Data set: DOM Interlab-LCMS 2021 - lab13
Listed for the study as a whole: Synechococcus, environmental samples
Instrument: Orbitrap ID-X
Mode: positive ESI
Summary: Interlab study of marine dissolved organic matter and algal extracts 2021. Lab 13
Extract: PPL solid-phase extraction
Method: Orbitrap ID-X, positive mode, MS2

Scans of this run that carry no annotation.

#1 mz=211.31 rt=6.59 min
165.25 100
193.28 52
147.23 37
151.23 33
111.15 26
211.31 22
119.20 18
95.14 18
83.13 17
55.07 16
105.17 14
123.20 13
137.23 11
183.28 11
109.17 10
91.14 10
169.25 8

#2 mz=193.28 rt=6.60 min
193.28 100
165.25 71
147.23 36
105.17 28
91.14 22
95.14 22
133.23 21
133.20 19
119.20 19
175.25 19
59.11 18
109.17 14
111.15 14
193.31 13
123.20 12
55.07 11
83.13 11
108.07 7

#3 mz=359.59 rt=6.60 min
359.59 100
205.34 60
149.24 21
325.45 21
161.26 21
135.21 20
133.23 19
164.27 15
107.19 15
265.37 13
359.56 13
311.42 12
122.22 12
176.28 11
293.39 11
343.48 9

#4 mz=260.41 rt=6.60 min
211.31 100
165.25 64
193.28 47
147.23 22
183.28 22
168.24 20
260.46 19
260.42 12
151.23 11
167.24 11
207.34 9
175.25 8
169.25 8
108.16 7
111.15 7
137.23 6

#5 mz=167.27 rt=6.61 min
107.16 100
107.19 22
149.24 20
57.09 15
79.13 13
167.27 12
93.16 12
95.14 11
105.17 9
121.22 8
167.24 5
109.17 4
91.14 4

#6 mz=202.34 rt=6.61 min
167.27 100
149.24 71
185.30 47
57.09 36
107.19 33
121.22 19
93.16 16
170.23 14
105.17 12
79.13 10
142.21 7
202.29 6
124.21 6
95.14 6
170.29 6
142.26 6

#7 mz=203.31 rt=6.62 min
203.36 100
121.16 43
203.32 32
168.28 27
203.31 24
173.54 20
150.25 18
203.27 16
160.26 16
129.20 15
91.14 15
57.09 14
55.11 14
143.23 14
175.29 13
83.17 13
119.20 13
113.87 6

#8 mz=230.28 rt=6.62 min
230.42 100
198.22 27
216.25 20
184.19 14
168.18 5
230.38 5
230.35 4
156.17 4
173.54 3
230.44 3
230.31 3
185.36 2
213.32 2
110.18 2
195.29 2
115.14 2
155.22 2
140.16 2

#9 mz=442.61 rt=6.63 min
407.54 100
407.57 81
425.57 79
393.51 67
375.52 52
361.49 47
389.55 46
375.48 45
347.46 43
442.61 42
379.51 42
425.60 41
365.49 36
389.51 35
329.46 33
347.49 32

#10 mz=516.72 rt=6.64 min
481.65 100
449.59 77
463.62 70
263.39 60
467.62 56
403.54 55
481.61 52
421.57 51
499.67 45
516.77 44
431.56 43
482.65 42
407.54 38
435.60 38
463.66 37
464.62 36
389.51 35
467.58 35

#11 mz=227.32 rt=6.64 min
167.24 100
107.16 93
153.21 35
139.21 4

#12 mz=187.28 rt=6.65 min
109.17 100
81.15 87
137.20 78
88.11 29
127.20 26
86.18 24
169.25 24
85.15 22
91.14 21
187.30 20
79.13 19
67.12 19
187.26 17
99.18 17
141.23 16
173.54 14
123.20 14
146.85 8

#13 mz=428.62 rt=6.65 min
395.53 100
381.50 64
413.55 59
395.56 56
363.47 50
335.44 50
367.50 47
353.47 37
377.53 36
349.47 36
289.39 35
377.50 35
275.36 34
363.50 33
317.42 31
317.45 24
199.24 22
127.16 18

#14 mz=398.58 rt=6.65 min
363.50 100
381.53 86
349.47 67
303.42 49
398.58 49
317.45 45
331.45 45
398.54 40
321.45 39
366.48 39
285.39 37
335.48 33
398.63 32
363.47 31
243.34 30
275.40 30

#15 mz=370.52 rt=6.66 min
335.48 100
353.51 88
353.47 78
370.60 69
275.40 61
335.44 54
303.42 53
289.43 52
321.42 50
338.46 48
275.36 47
293.39 46
321.45 43
370.52 42
307.42 39
317.45 39
196.20 38

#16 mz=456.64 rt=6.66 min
421.57 100
439.60 69
361.49 52
403.54 51
407.54 50
421.60 47
389.51 47
456.64 41
375.52 36
379.51 34
393.54 34
439.63 31
403.57 31
347.46 29
301.41 28
343.46 28
456.68 18
407.50 13

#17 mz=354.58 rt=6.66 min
354.58 100
304.49 41
336.55 39
354.54 34
308.49 29
337.46 17
322.45 16
354.51 15
277.38 14
319.43 11
318.52 11
319.47 10
217.30 9
278.45 9
305.40 9
95.18 9
275.30 6
323.35 5

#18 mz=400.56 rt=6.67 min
367.50 100
335.44 60
307.42 56
353.47 55
289.39 49
349.47 46
339.48 43
385.53 40
293.39 35
247.34 35
321.45 32
325.45 30
275.36 30
261.37 28
367.54 25
317.42 23
353.44 14

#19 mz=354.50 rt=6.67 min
354.58 100
336.55 40
304.49 38
354.54 25
308.49 20
322.45 11
354.51 11
337.46 10
318.52 10
277.38 9
305.40 8
319.43 8
278.45 7
337.50 6
319.47 6
276.47 6
275.30 4
247.27 4

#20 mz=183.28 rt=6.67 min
123.20 100
95.18 80
109.17 53
105.17 50
151.23 42
81.15 33
183.28 29
183.37 28
114.08 22
67.12 21
165.25 20
99.14 18
142.26 15
55.07 12
95.14 12
79.13 11
141.23 10
91.14 10

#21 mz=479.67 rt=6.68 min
479.72 100
479.68 65
445.59 46
463.62 45
448.61 41
479.76 38
462.64 36
447.62 36
479.63 24
461.65 23
445.63 21
447.58 20
430.58 20
444.61 18
462.60 18
448.57 16
385.51 16
431.56 16

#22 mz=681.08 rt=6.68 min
117.17 100
89.15 43
133.22 35
681.08 30
161.24 13
177.29 11
173.54 11
681.02 10
681.00 10
664.04 8
646.86 8
665.04 7
270.40 7
118.18 7
199.31 6
116.19 6
659.34 6
664.86 5

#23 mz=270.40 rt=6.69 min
196.29 100
270.40 25
136.21 19
210.32 14
180.28 13
154.24 11
238.34 10
152.26 5

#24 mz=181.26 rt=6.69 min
121.18 100
181.27 90
135.21 78
153.24 76
93.16 74
121.22 44
139.21 43
107.19 38
79.13 32
91.14 30
117.09 30
55.07 27
111.15 23
67.12 22
181.30 22
95.14 20
111.19 17
117.19 17

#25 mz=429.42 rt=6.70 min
199.24 100
345.31 69
217.27 58
127.16 47
363.34 29
83.13 18
394.55 18
411.39 17
429.42 16
429.62 15
263.31 13
412.57 11
429.65 10
173.54 10
346.32 8
200.24 8
235.30 8
362.49 8

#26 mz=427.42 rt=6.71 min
199.24 100
343.31 67
217.27 56
127.16 48
361.34 29
427.42 22
409.39 19
263.31 17
392.53 15
83.13 15
410.55 14
173.54 13
377.50 13
349.47 12
331.45 12
344.32 11
317.42 10
427.68 10

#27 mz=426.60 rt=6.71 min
199.24 100
343.31 68
217.27 58
391.53 46
409.56 40
127.17 39
426.60 30
361.34 30
377.50 29
331.45 27
359.47 23
394.54 21
391.56 20
409.39 19
363.50 19
373.50 19
409.59 17
263.31 17

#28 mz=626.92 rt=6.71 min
184.28 100
142.23 24
124.20 14
125.18 13
216.34 9
185.28 8
173.54 8
110.17 4
166.25 4

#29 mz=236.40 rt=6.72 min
95.14 100
149.21 92
207.31 59
107.16 52
121.18 41
123.20 35
161.26 33
193.31 31
179.28 30
175.29 30
221.34 30
181.27 28
179.25 27
119.20 27
203.31 26
111.15 23
55.07 8

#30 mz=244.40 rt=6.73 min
209.32 100
170.32 35
191.30 32
227.35 31
152.29 20
163.27 18
145.25 12
149.24 11
181.30 8
121.22 7
244.41 7
212.39 7
244.45 7
173.27 4

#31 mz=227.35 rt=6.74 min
209.32 100
191.30 45
163.27 34
149.24 28
145.25 27
121.22 22
107.19 12
93.16 11
227.35 10
181.30 10
131.22 10
109.17 10
173.27 9
119.20 8
107.16 7
167.24 7

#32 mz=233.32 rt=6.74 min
233.32 100
147.20 61
87.13 18
233.35 9
173.27 8
161.23 8
145.24 7
159.24 5
159.27 5
201.27 5
233.44 5
173.23 5
145.21 4
233.30 4
95.18 4
59.11 3
161.26 3

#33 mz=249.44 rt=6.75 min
249.44 100
209.32 81
232.40 72
249.41 50
149.24 35
176.28 32
189.28 30
249.36 29
145.24 28
154.25 27
249.40 26
249.37 25
231.37 25
191.30 24
162.25 23
190.27 23
189.24 14

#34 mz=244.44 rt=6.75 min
209.32 100
227.35 33
170.32 33
191.30 30
163.27 20
152.29 17
145.24 14
244.41 12
149.24 10
181.30 9
244.45 8
121.22 8
212.39 7
107.19 4
167.27 4
173.27 4

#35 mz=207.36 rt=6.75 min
89.15 100
57.13 50
55.11 26
133.22 13
151.25 11
101.20 8
83.17 7
149.21 6

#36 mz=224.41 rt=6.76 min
89.15 100
207.36 36
151.25 35
57.13 28
133.22 27
55.11 18
145.27 13
224.35 13
101.20 11
114.08 8
83.17 7
93.16 5
142.10 5

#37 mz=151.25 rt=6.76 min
123.20 100
89.15 72
95.18 46
67.12 32
151.23 28
141.23 27
105.17 10
93.16 10
81.15 10
55.11 7
95.14 6
79.13 5
91.14 5
109.17 4

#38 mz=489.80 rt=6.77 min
455.61 100
423.55 95
395.53 88
89.15 80
437.58 70
441.58 66
489.67 63
117.17 63
377.50 56
363.47 54
133.22 53
409.56 51
489.71 50
405.52 49
455.64 47
437.61 47
423.58 47
345.44 45

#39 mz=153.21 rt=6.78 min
125.18 100
97.16 62
55.07 45
143.21 26
79.13 25
153.24 17
153.21 15
125.22 12
95.14 7
83.13 7
93.16 6
81.15 6
55.11 5
67.12 5

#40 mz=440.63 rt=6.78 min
405.56 100
423.59 93
440.63 60
391.53 56
345.48 48
373.50 40
359.51 37
327.45 37
423.55 35
299.42 33
363.50 33
405.52 31
387.53 30
377.53 28
440.59 27
405.59 24
440.67 23
373.46 13

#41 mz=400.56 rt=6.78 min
400.65 100
365.52 29
351.46 23
365.49 23
383.51 22
215.38 21
305.40 20
133.23 17
337.46 17
383.55 16
333.43 16
333.46 16
347.49 15
323.43 14
305.44 13
368.50 12

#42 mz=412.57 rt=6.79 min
395.56 100
377.53 96
395.53 95
377.50 80
363.47 75
412.57 71
380.51 64
335.44 63
317.45 63
359.51 61
363.50 58
345.48 56
317.42 56
289.39 55
345.44 53
299.42 51

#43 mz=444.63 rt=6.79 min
411.57 100
379.51 75
411.54 61
393.54 60
333.46 60
361.49 51
351.46 50
397.54 49
365.52 44
351.49 44
379.48 44
397.51 38
365.49 37
429.60 37
291.41 36
301.41 33
319.40 21

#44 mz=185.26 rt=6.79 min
97.16 100
125.18 97
111.15 40
153.21 35
55.07 18
143.21 16
144.32 10
79.13 8
83.13 8
157.24 6
167.27 5
107.19 5

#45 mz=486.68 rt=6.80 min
451.61 100
419.55 72
469.64 61
451.64 59
391.53 52
373.50 50
433.58 50
437.58 48
433.62 45
405.56 37
452.61 36
359.47 34
423.58 34
419.59 33
345.48 33
377.50 30
486.68 25
469.67 21

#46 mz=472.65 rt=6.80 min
439.60 100
407.54 89
361.49 61
425.57 60
439.63 54
421.57 53
379.51 51
389.51 47
393.54 43
457.62 38
347.46 37
440.60 36
411.57 35
393.51 34
301.41 33
421.60 33
407.50 20

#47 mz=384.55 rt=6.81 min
351.49 100
291.41 68
319.43 63
369.52 57
337.46 55
323.47 45
231.33 44
273.38 43
305.44 41
333.46 40
259.35 38
369.48 36
245.36 35
277.38 33
309.44 33
323.43 31
277.35 21

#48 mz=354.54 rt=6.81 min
354.54 100
294.46 59
88.13 26
95.18 20
262.40 16
202.32 15
80.13 13
234.38 12
295.47 9
175.29 9
203.31 8
140.21 7
166.25 7
230.35 7
161.26 7
322.48 7

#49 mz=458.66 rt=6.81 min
425.57 100
393.51 93
365.49 83
411.54 79
425.60 73
393.54 59
407.57 55
347.46 53
379.52 53
375.52 49
397.54 44
333.43 43
407.54 43
333.46 39
443.59 37
319.43 36
319.40 21

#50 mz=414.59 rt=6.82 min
379.51 100
397.54 75
319.43 59
365.49 55
347.46 54
351.49 42
337.46 40
361.49 37
301.41 35
379.55 35
287.38 30
305.40 30
259.35 30
414.59 29
382.53 29
333.46 28
319.40 11

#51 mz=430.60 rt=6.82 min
395.53 100
381.50 67
335.44 62
413.55 57
363.47 57
395.56 55
363.50 43
367.50 42
349.47 38
353.47 33
317.42 32
377.53 32
381.53 31
289.39 30
377.50 29
430.69 29
413.59 26
285.36 15

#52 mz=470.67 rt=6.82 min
435.60 100
453.63 70
403.54 67
421.57 61
375.52 61
435.56 52
417.57 50
357.49 48
470.67 43
389.55 42
407.57 39
453.59 38
421.53 37
343.46 36
454.63 35
393.54 35
417.60 35
470.71 30

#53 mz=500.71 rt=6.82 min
467.62 100
435.56 100
467.65 85
407.54 69
449.63 64
435.60 63
453.59 63
389.51 54
421.57 50
449.59 49
417.53 44
485.68 42
485.64 41
468.62 41
375.48 40
439.59 38
417.57 37
407.57 37

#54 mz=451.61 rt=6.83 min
451.65 100
419.56 66
451.61 64
417.57 60
435.60 56
451.70 50
434.61 45
419.60 42
434.58 32
420.58 31
420.55 31
373.50 31
451.73 29
403.54 27
374.53 26
357.49 24
374.50 22
402.55 22

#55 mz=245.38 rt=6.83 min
121.22 100
245.38 99
227.35 55
163.27 46
139.25 39
93.16 34
79.13 29
135.25 28
81.15 28
145.24 26
185.30 25
181.30 20
95.18 20
107.19 19
69.14 17
67.12 15
55.07 5
181.23 5

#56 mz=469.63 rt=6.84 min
435.60 100
453.63 64
435.56 49
403.54 46
375.52 46
421.57 40
417.57 39
452.61 36
357.49 34
453.59 34
421.53 33
385.51 32
389.55 31
375.48 29
420.55 28
407.54 28
469.73 17
469.65 14

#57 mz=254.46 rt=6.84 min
69.14 100
101.16 89
254.46 76
118.20 61
186.33 46
236.36 17
222.32 13
254.39 12
195.25 10
198.28 9
177.27 9
194.27 9
195.29 9
162.25 8
184.32 8
254.44 7
59.11 7

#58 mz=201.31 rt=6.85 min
151.23 100
123.20 97
95.18 53
81.15 22
155.26 14
109.17 13
201.35 12
141.23 11
183.28 9
169.25 9
105.17 8
67.12 7
201.29 6
133.20 5
107.19 5
97.16 5
55.07 4

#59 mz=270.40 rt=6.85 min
157.21 100
115.19 26
73.14 16
179.25 8
133.23 6
151.23 6
193.28 6
211.31 5
215.34 5
165.25 5
105.17 5
239.33 4
83.13 4
213.30 4

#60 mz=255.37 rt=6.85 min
255.46 100
255.33 23
177.27 16
195.29 14
195.25 14
135.21 11
223.32 11
149.24 10
255.38 9
69.14 9
163.24 9
181.26 8
107.19 8
101.16 8
205.29 7
93.16 7
153.24 7
223.28 4

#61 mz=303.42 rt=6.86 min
303.51 100
243.34 29
303.44 27
303.47 25
303.42 23
173.27 21
175.25 20
253.36 20
123.20 20
215.32 20
229.35 19
303.46 19
165.25 18
169.27 18
147.23 18
229.31 18

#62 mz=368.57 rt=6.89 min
308.49 100
368.57 98
95.18 21
102.16 17
351.49 14
309.50 14
333.46 9
273.38 8
291.41 8
319.43 8
305.44 8
248.41 8
94.16 8
368.54 8
245.36 7
231.33 7

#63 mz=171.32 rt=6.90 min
171.32 100
72.12 86
89.16 64
55.11 26
83.17 22

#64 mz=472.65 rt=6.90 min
437.58 100
437.61 91
405.56 67
423.55 65
377.50 63
405.52 60
419.59 57
455.61 54
359.50 47
409.56 46
423.58 45
387.53 45
377.53 43
345.48 43
455.64 41
419.55 35
472.74 35
472.68 23

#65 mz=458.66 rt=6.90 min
423.58 100
391.53 58
441.61 56
409.55 51
363.50 50
405.56 49
423.55 40
345.48 38
331.45 30
377.53 30
441.58 29
409.52 29
373.50 29
395.56 26
395.53 23
285.39 23
458.71 18
458.66 16

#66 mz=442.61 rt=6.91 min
407.54 100
407.57 92
425.57 77
393.51 71
347.46 57
425.60 57
375.52 49
393.54 47
389.55 46
375.48 43
361.49 42
329.46 41
379.51 41
347.49 39
442.61 36
365.48 35

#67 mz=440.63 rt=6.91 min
405.56 100
423.59 88
373.50 57
345.48 55
391.53 53
440.63 52
363.50 39
377.53 38
387.53 37
359.51 32
405.52 30
327.45 29
331.45 29
440.67 27
423.55 26
440.59 26
408.57 26
440.71 15

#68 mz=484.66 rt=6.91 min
449.63 100
449.59 67
484.70 64
435.56 57
417.57 51
431.60 47
467.65 46
389.51 44
417.53 43
467.62 43
435.60 42
371.52 39
389.55 38
484.66 37
357.49 34
421.57 32
403.54 32
399.54 30

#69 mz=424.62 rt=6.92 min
424.62 100
407.57 72
424.58 72
389.55 69
407.54 57
375.52 53
392.52 53
329.46 36
361.52 36
424.69 36
329.43 35
389.51 35
347.49 34
424.65 34
406.55 32
375.48 32
357.49 31
392.56 30

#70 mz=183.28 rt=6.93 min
123.20 100
183.28 25
95.18 20
109.17 19
105.17 15
151.23 14
67.12 10
142.26 9
81.15 9
183.25 8
114.08 8
165.25 6
123.17 5
99.08 4
95.14 4

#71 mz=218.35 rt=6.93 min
183.28 100
123.20 87
151.23 50
155.26 30
95.18 27
201.31 26
218.41 26
218.30 20
218.43 19
141.23 16
169.25 15
218.33 14
81.15 13
105.17 12
177.15 10
218.37 10
165.25 7
115.09 6

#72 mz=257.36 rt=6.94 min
193.24 100
165.22 79
225.30 71
121.18 67
137.20 64
93.16 36
207.27 36
147.19 35
179.28 33
225.34 29
111.15 29
179.25 28
147.23 26
197.28 22
55.07 22
149.21 20
119.20 19
151.23 19

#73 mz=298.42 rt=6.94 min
112.22 100
298.53 96
263.39 65
281.42 62
298.48 51
111.15 43
235.37 35
298.51 30
206.29 28
298.42 28
238.34 27
298.46 25
207.27 24
266.37 22
179.25 22
266.40 21
189.24 12

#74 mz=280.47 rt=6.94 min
280.47 100
248.41 40
188.29 10
262.40 6
220.39 5
280.37 4
203.31 3
221.30 3
206.32 3
189.30 3
115.15 2
